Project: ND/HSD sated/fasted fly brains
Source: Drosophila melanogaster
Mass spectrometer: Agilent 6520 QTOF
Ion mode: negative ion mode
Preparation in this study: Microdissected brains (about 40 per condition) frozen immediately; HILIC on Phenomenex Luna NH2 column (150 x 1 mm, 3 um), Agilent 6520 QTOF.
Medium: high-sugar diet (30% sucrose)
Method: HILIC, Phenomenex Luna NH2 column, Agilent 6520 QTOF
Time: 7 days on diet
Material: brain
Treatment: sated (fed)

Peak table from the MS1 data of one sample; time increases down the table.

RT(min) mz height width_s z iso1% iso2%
12.93 556.800 7.6e2 27 - - -
12.93 280.904 6.9e2 20 - - -
12.94 358.945 1.9e3 7 - - -
12.94 176.043 1.3e3 59 - - -
12.94 288.965 8.5e2 12 - - -
12.96 384.951 1.3e3 19 - - -
12.96 392.861 9.5e2 31 - - -
12.98 302.948 1.5e3 49 - - -
12.98 255.233 1.4e3 43 - - -
12.98 218.975 7.0e2 9 - - -
12.99 329.987 9.1e2 16 - - -
13.01 222.930 1.5e3 23 - - -
13.01 336.903 1.1e3 13 - - -
13.01 220.942 1.0e3 27 - - -
13.01 456.835 9.9e2 12 - - -
13.01 474.937 9.7e2 10 - - -
13.01 450.834 8.9e2 15 - - -
13.01 534.808 7.9e2 26 - - -
13.03 612.796 8.0e2 31 - - -
13.04 310.931 2.2e3 23 - - -
13.04 400.868 2.0e3 56 - - -
13.04 177.984 1.2e3 44 - - -
13.04 320.905 8.1e2 33 - - -
13.04 562.804 6.9e2 9 - - -
13.06 286.902 1.7e3 17 - - -
13.06 310.879 1.4e3 13 - - -
13.06 127.001 8.6e2 38 - - -
13.06 257.046 7.6e2 37 - - -
13.06 187.071 7.5e2 16 - - -
13.08 304.933 1.4e3 6 - - -
13.08 392.931 1.2e3 15 - - -
13.08 408.831 7.2e2 19 - - -
13.08 546.835 7.1e2 10 - - -
13.09 276.941 2.4e3 69 - - -
13.09 156.953 1.7e3 28 - - -
13.09 238.957 1.2e3 29 - - -
13.09 360.987 8.7e2 11 - - -
13.09 344.865 8.4e2 58 - - -
13.11 416.895 7.0e2 11 - - -
13.13 428.850 7.2e2 15 - - -
13.14 426.953 9.1e2 12 - - -
13.16 450.828 9.5e2 25 - - -
13.16 512.832 7.8e2 9 - - -
13.18 138.943 1.5e3 30 - - -
13.18 408.906 7.5e2 24 - - -
13.19 288.895 1.0e3 24 - - -
13.19 326.908 7.5e2 26 - - -
13.19 562.803 7.2e2 17 - - -
13.21 392.867 7.7e2 13 - - -
13.21 214.930 7.0e2 8 - - -
13.23 334.895 2.5e3 60 - - -
13.23 176.927 1.3e3 21 - - -
13.23 178.981 1.1e3 39 - - -
13.23 336.908 1.1e3 15 - - -
13.23 158.949 1.0e3 35 - - -
13.23 456.834 9.8e2 23 - - -
13.23 124.964 8.7e2 12 - - -
13.23 691.974 7.6e2 26 - - -
13.23 384.947 7.5e2 18 - - -
13.24 136.937 1.9e3 29 - - -
13.24 280.969 1.5e3 34 - - -
13.24 214.935 8.5e2 14 - - -
13.24 522.804 7.5e2 31 - - -
13.24 298.926 7.0e2 11 - - -
13.26 180.949 1.2e3 20 - - -
13.26 416.839 1.2e3 17 - - -
13.26 368.904 9.0e2 9 - - -
13.28 350.868 1.2e3 4 - - -
13.28 336.956 9.3e2 9 - - -
13.28 258.926 7.6e2 13 - - -
13.31 227.202 8.5e2 79 - - -
13.33 286.901 1.5e3 10 - - -
13.33 177.983 1.1e3 51 - - -
13.34 262.948 1.8e3 27 - - -
13.36 286.907 1.5e3 9 - - -
13.36 426.958 8.0e2 13 - - -
13.38 384.856 7.0e2 20 - - -
13.43 255.233 1.8e3 85 - - -
13.43 164.971 1.6e3 25 - - -
13.43 350.871 1.5e3 7 - - -
13.43 434.862 8.6e2 14 - - -
13.44 180.950 1.5e3 11 - - -
13.44 134.972 1.5e3 51 - - -
13.44 416.845 1.1e3 19 - - -
13.44 336.903 1.0e3 7 - - -
13.44 171.139 9.1e2 35 - - -
13.46 222.928 1.3e3 18 - - -
13.46 216.920 1.0e3 20 - - -
13.46 263.011 1.0e3 13 - - -
13.46 162.961 9.4e2 46 - - -
13.51 115.077 7.4e2 40 - - -
13.51 200.962 7.3e2 19 - - -
13.53 195.087 1.4e3 7 - - -
13.53 214.937 9.2e2 8 - - -
13.53 257.046 7.5e2 24 - - -
13.58 350.868 1.3e3 33 - - -
13.59 1030.010 2.2e3 4 - - -
13.59 1062.021 8.4e2 4 - - -
13.59 1034.990 7.2e2 45 - - -
13.59 132.936 7.0e2 14 - - -
